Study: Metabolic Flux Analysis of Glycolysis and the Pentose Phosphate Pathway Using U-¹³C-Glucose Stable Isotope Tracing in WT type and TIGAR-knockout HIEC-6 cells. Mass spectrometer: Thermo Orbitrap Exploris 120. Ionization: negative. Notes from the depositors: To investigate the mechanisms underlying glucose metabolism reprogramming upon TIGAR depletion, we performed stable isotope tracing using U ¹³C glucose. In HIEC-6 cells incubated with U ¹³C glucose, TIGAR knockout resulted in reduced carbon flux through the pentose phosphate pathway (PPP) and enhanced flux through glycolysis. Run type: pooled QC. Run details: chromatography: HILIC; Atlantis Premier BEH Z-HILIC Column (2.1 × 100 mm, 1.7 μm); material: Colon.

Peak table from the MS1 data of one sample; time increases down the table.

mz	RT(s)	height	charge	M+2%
115.9207	197	2.5e5	-	-
218.9916	197	2.4e5	-	-
120.0316	197	2.3e5	-	-
136.0768	197	2.2e5	-	-
657.0907	197	2.1e5	-	-
134.0472	197	2.1e5	-	-
481.0535	197	1.8e5	-	-
281.0182	197	1.8e5	-	-
116.0717	197	1.0e6	-	-
357.0263	197	7.3e5	1	-
421.0783	197	6.5e5	1	11
100.9336	197	5.8e5	-	-
338.0559	197	3.2e5	-	-
459.1086	197	2.9e5	1	-
580.1614	197	1.9e5	1	-
72.0091	197	1.8e5	-	-
658.0903	197	1.7e5	-	-
146.0459	198	5.4e5	-	-
203.0866	198	4.3e5	-	-
284.0518	198	3.0e5	-	-
453.0369	198	2.3e5	-	-
74.0247	198	1.9e5	-	-
262.0697	198	1.1e6	1	-
146.9660	198	8.9e5	-	-
296.0075	198	6.6e5	-	-
356.0285	198	5.5e5	-	-
114.0561	198	4.6e5	-	-
620.1159	198	2.8e5	-	-
114.9493	198	2.6e5	-	-
313.9335	198	2.3e5	-	-
231.0235	198	2.2e5	-	-
476.0163	198	1.9e5	-	-
315.0159	198	1.9e5	-	-
643.0963	198	1.8e5	-	-
121.0295	198	4.3e5	-	-
102.0197	198	3.1e5	-	-
165.0193	198	2.2e5	-	-
236.9529	198	2.0e5	-	-
379.0082	199	3.1e5	-	-
141.0169	199	1.3e6	-	-
176.0564	199	2.0e5	-	-
285.0455	199	3.1e5	-	-
378.0105	199	2.5e5	-	-
306.9934	199	2.4e5	-	-
130.0874	199	7.4e5	-	-
159.9392	199	3.1e5	-	-
207.0682	199	2.0e5	-	-
191.9838	200	5.2e5	-	-
370.1402	200	6.1e5	1	46
141.0170	200	1.6e6	-	-
117.9287	200	3.8e5	-	-
280.9970	200	3.8e5	1	-
163.0401	201	3.6e5	-	-
317.9768	201	1.9e5	-	-
168.8362	201	2.3e5	-	-
191.9838	201	4.9e5	-	-
238.9688	201	2.2e5	-	-
369.1209	202	2.8e5	1	-
136.8917	202	1.1e6	-	-
119.9470	202	2.8e5	-	-
146.8635	202	1.3e6	-	-
92.9280	202	5.4e5	-	-
308.9375	202	4.1e5	-	-
211.9292	202	3.3e5	-	-
187.8848	202	2.5e5	-	-
137.8918	203	1.4e6	-	-
153.8686	203	1.3e6	-	-
195.8108	203	1.1e6	-	-
174.8291	203	5.3e5	-	-
94.9250	203	4.8e5	-	-
210.9314	203	2.1e5	-	-
177.9032	203	1.9e5	-	-
268.0827	203	1.7e6	1	-
319.0066	203	1.4e6	-	-
146.8668	203	1.3e6	-	-
199.8049	203	8.9e5	-	-
285.0455	203	8.1e5	-	-
180.8596	203	7.5e5	-	-
258.1095	203	7.2e5	-	-
130.8892	203	6.4e5	-	-
278.9814	203	5.3e5	-	-
160.9356	203	4.7e5	-	-
174.8609	203	4.3e5	-	-
138.8901	203	4.0e5	-	-
177.8600	203	3.7e5	-	-
96.9221	203	3.2e5	-	-
238.9128	203	3.1e5	-	-
179.8601	203	2.7e5	-	-
176.0564	203	2.4e5	-	-
368.1085	203	2.4e5	-	-
182.8616	203	2.3e5	-	-
128.8714	203	2.1e5	-	-
182.8565	203	2.1e5	-	-
176.8593	203	1.9e5	-	-
203.0866	203	1.6e6	-	-
144.8697	203	1.1e6	-	-
192.0336	203	9.1e5	-	-
201.0710	203	9.1e5	1	-
198.9543	203	5.4e5	-	-
128.8922	203	5.3e5	-	-
142.9729	203	4.3e5	-	-
89.9697	203	2.4e5	-	-
944.5116	203	2.1e5	-	-
874.0068	203	1.8e5	-	-
783.6718	203	1.8e5	-	-
837.5068	203	2.4e5	2	-
840.0029	203	2.1e5	1	-
694.0013	204	1.8e5	-	-
695.3325	204	2.1e5	-	-
132.8678	204	5.8e5	-	-
223.0499	204	5.0e5	-	-
168.9893	205	4.2e5	-	-
112.9856	205	4.4e5	-	-
118.9925	205	2.9e5	-	-
221.0529	206	1.7e6	-	-
74.0247	206	1.9e5	-	-
162.8394	206	8.3e5	-	-
158.9391	207	9.2e5	-	-
162.8394	207	9.4e5	-	-
840.0030	207	2.4e5	-	-
132.8679	207	1.4e6	-	-
839.3371	207	3.2e5	-	-
194.9057	207	3.1e5	-	-
872.0101	207	2.6e5	-	-
258.1095	207	7.4e5	-	-
134.8972	207	4.0e5	-	-
132.9002	208	1.5e6	-	-
93.0206	208	1.9e5	-	-
74.0247	208	2.8e5	-	-
132.8679	208	1.5e6	-	-
162.8393	208	8.6e5	-	-
946.0088	208	2.8e5	-	-
97.9313	209	3.6e5	-	-
72.9431	209	2.2e5	-	-
101.9242	209	2.0e5	-	-
195.9761	209	3.6e5	-	-
835.3434	209	2.5e5	-	-
695.9984	209	1.9e5	-	-
838.5041	209	1.8e5	-	-
137.8918	209	1.5e6	-	-
117.0194	209	7.9e5	-	-
227.9606	209	6.1e5	-	-
84.0455	209	4.5e5	-	-
75.0087	209	3.3e5	-	-
874.0064	209	2.0e5	-	-
203.0822	210	4.6e5	-	-
126.0310	210	3.6e5	-	-
148.8638	210	3.4e5	-	-
84.9512	210	3.4e5	-	-
165.8417	210	3.2e5	-	-
253.1445	210	3.0e5	-	-
837.0065	210	2.6e5	-	-
145.0506	210	2.1e5	-	-
209.9500	210	2.1e5	-	-
84.9906	210	2.1e5	-	-
223.0087	210	2.0e5	-	-
218.1033	210	3.3e5	-	-
836.0090	210	3.0e5	-	-
944.5119	210	2.2e5	-	-
197.9732	210	1.9e5	-	-
82.9541	210	8.0e5	-	-
140.9758	210	4.1e5	-	-
165.8325	210	3.1e5	-	-
87.9726	210	2.1e5	-	-
205.0525	210	2.0e5	-	-
100.9259	210	4.9e5	-	-
118.9926	210	4.7e5	-	-
142.0509	210	4.6e5	-	-
318.9799	210	3.0e5	-	-
158.0823	210	1.8e5	-	-
78.9590	211	1.0e6	-	-
244.0938	211	4.9e5	-	-
318.0102	211	4.5e5	-	-
163.8443	211	3.9e5	-	-
96.9221	211	3.4e5	-	-
80.9652	211	3.1e5	-	-
120.0316	211	2.9e5	-	-
161.0455	211	2.8e5	-	-
112.9993	211	2.7e5	-	-
694.6669	211	2.2e5	-	-
232.9247	211	1.8e5	-	-
163.8356	211	3.6e5	-	-
135.0313	211	3.0e5	-	-
119.0350	211	2.8e5	-	-
173.0932	211	2.0e5	-	-
320.0068	211	1.9e5	-	-
199.0724	211	6.1e5	-	-
134.8663	211	5.2e5	-	-
839.0046	211	2.8e5	-	-
193.9791	211	2.5e5	-	-
160.8420	212	1.1e6	-	-
74.0247	212	8.1e5	-	-
276.9316	212	4.0e5	-	-
281.2486	212	3.4e5	-	-
146.0459	212	1.7e6	-	-
319.0065	212	1.5e6	-	-
221.0529	212	1.3e6	-	-
96.9696	212	1.2e6	-	-
146.8668	212	7.3e5	-	-
321.0036	212	5.5e5	-	-
